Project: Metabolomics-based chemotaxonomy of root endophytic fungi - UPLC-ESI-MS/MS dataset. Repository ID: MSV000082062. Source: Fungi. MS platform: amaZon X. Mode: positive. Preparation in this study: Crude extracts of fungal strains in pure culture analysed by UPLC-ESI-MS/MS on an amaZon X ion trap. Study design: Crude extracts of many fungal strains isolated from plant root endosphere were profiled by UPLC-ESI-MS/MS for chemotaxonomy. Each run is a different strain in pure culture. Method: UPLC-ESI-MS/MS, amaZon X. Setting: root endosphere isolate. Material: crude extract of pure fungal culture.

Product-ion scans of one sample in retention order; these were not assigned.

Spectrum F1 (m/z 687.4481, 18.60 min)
210.029 <26>
273.022 <20>
317.959 <42>
430.048 <25>
479.987 <30>
525.439 <32>
537.252 <22>
549.897 <21>
576.432 <27>
580.053 <31>
583.274 <35>
587.310 <26>
589.034 <21>
593.861 <26>
594.876 <21>
595.904 <63>
596.866 <18>
598.483 <23>
608.523 <23>
620.053 <18>
622.959 <27>
625.222 <26>
640.453 <24>
641.080 <22>
642.381 <22>
643.107 <32>
643.403 <25>
644.325 <51>
646.490 <27>
656.150 <19>
662.365 <19>
664.524 <65>
665.742 <22>
668.480 <64>
669.412 <100>
671.244 <20>

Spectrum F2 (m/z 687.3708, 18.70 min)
256.960 <52>
276.258 <21>
361.849 <51>
402.209 <22>
475.992 <31>
496.772 <19>
520.767 <22>
559.178 <24>
581.085 <24>
586.606 <26>
587.234 <37>
593.959 <24>
595.860 <53>
597.485 <23>
599.172 <30>
607.132 <37>
609.053 <37>
609.837 <22>
611.462 <22>
613.427 <28>
615.179 <39>
617.573 <24>
625.272 <23>
635.777 <20>
640.356 <75>
643.101 <43>
644.139 <70>
659.053 <27>
660.523 <25>
668.075 <20>
668.351 <100>
669.118 <19>
669.342 <30>
670.414 <36>
678.458 <20>
685.413 <23>

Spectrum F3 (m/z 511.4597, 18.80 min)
328.866 <58>
345.022 <43>
350.709 <57>
379.867 <38>
385.020 <37>
399.928 <38>
422.835 <39>
423.156 <36>
433.746 <56>
437.223 <80>
453.034 <52>
465.064 <62>
467.219 <100>
471.678 <84>
481.898 <57>
485.191 <57>
486.567 <40>
487.086 <45>
489.462 <50>
489.933 <40>
490.530 <72>
490.932 <41>
491.212 <57>
492.672 <54>
493.402 <35>
493.716 <51>
494.493 <41>
494.736 <51>
495.029 <60>
498.048 <53>
501.183 <43>
501.528 <39>
503.709 <34>
503.910 <55>
506.693 <39>
509.454 <35>

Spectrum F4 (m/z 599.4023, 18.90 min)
215.022 <40>
284.147 <54>
347.105 <28>
371.053 <30>
409.335 <48>
437.928 <30>
449.164 <45>
467.150 <29>
469.235 <30>
470.834 <50>
492.865 <43>
499.917 <56>
508.590 <34>
513.335 <45>
520.928 <50>
524.178 <38>
525.072 <52>
530.432 <28>
532.084 <36>
537.238 <50>
538.369 <53>
542.305 <28>
544.678 <81>
551.788 <33>
553.899 <31>
555.147 <58>
558.088 <37>
558.678 <37>
559.974 <100>
566.053 <33>
567.803 <32>
570.304 <43>
576.897 <45>
578.679 <32>
581.198 <73>
597.522 <36>

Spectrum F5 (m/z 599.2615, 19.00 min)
305.053 <29>
334.152 <17>
345.053 <31>
362.178 <23>
448.116 <36>
457.116 <67>
467.171 <33>
468.991 <20>
479.803 <17>
500.153 <17>
509.678 <44>
513.064 <28>
519.089 <27>
519.662 <18>
524.882 <26>
531.303 <36>
535.397 <25>
536.054 <24>
537.272 <43>
538.674 <43>
551.620 <28>
552.846 <72>
553.789 <53>
554.701 <40>
555.164 <46>
555.459 <100>
556.132 <23>
563.834 <29>
573.178 <21>
576.522 <17>
580.025 <22>
580.308 <28>
581.159 <21>
582.742 <19>
584.123 <23>
591.772 <21>

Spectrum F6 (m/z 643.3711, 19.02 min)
206.053 <34>
265.178 <51>
309.991 <36>
349.211 <80>
376.053 <40>
392.866 <37>
406.084 <82>
436.897 <46>
442.933 <76>
449.178 <34>
504.909 <59>
528.272 <33>
534.584 <35>
541.303 <77>
544.661 <37>
550.804 <100>
561.931 <44>
563.897 <74>
581.120 <55>
583.503 <46>
591.590 <63>
603.085 <72>
603.897 <51>
606.550 <43>
612.178 <67>
620.274 <48>
620.787 <49>
622.710 <36>
623.503 <65>
624.648 <52>
625.185 <41>
635.741 <50>
636.491 <38>
639.765 <61>
640.652 <55>
641.494 <37>

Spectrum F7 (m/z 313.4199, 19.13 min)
109.145 <16>
123.101 <21>
130.959 <4>
140.839 <4>
172.085 <4>
182.960 <9>
215.116 <6>
227.147 <9>
230.022 <4>
257.133 <10>
258.147 <4>
267.052 <4>
281.741 <5>
294.351 <9>
295.123 <8>
296.323 <100>
311.241 <10>

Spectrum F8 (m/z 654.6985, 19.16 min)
196.078 <80>
200.040 <74>
210.056 <70>
211.120 <26>
213.901 <25>
214.120 <100>
215.075 <13>
228.070 <31>
314.147 <21>
413.209 <8>
429.085 <15>
430.086 <5>
441.245 <24>
442.094 <6>
442.243 <6>
445.078 <16>
462.866 <11>
527.305 <34>
528.116 <14>
529.273 <22>
541.401 <60>
542.362 <12>
553.710 <23>
556.646 <21>
563.585 <15>
579.679 <15>
594.678 <31>
609.679 <7>
619.553 <12>
625.522 <21>
626.187 <51>
636.771 <4>
637.427 <7>
640.084 <9>
644.303 <15>

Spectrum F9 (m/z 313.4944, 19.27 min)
107.146 <8>
109.105 <69>
111.053 <9>
121.022 <13>
123.108 <56>
124.146 <4>
139.138 <6>
165.026 <10>
172.178 <13>
173.115 <15>
178.053 <8>
212.928 <9>
221.146 <8>
225.022 <21>
227.146 <5>
237.242 <6>
239.114 <3>
253.084 <12>
257.291 <30>
258.084 <9>
286.887 <11>
295.022 <13>
296.325 <100>
297.336 <13>

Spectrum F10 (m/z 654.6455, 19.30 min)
186.085 <4>
188.051 <13>
196.116 <100>
200.142 <13>
210.120 <80>
211.119 <9>
212.116 <13>
214.140 <33>
228.222 <48>
412.827 <5>
427.116 <9>
427.379 <16>
428.201 <14>
441.090 <3>
441.298 <16>
445.218 <7>
456.053 <9>
459.178 <5>
479.741 <5>
495.303 <5>
513.334 <13>
518.115 <8>
527.365 <6>
541.202 <16>
541.383 <8>
542.428 <6>
543.346 <23>
555.710 <5>
576.866 <5>
595.615 <4>
606.707 <10>
607.709 <5>
609.646 <3>
625.589 <3>
630.522 <5>
631.459 <5>
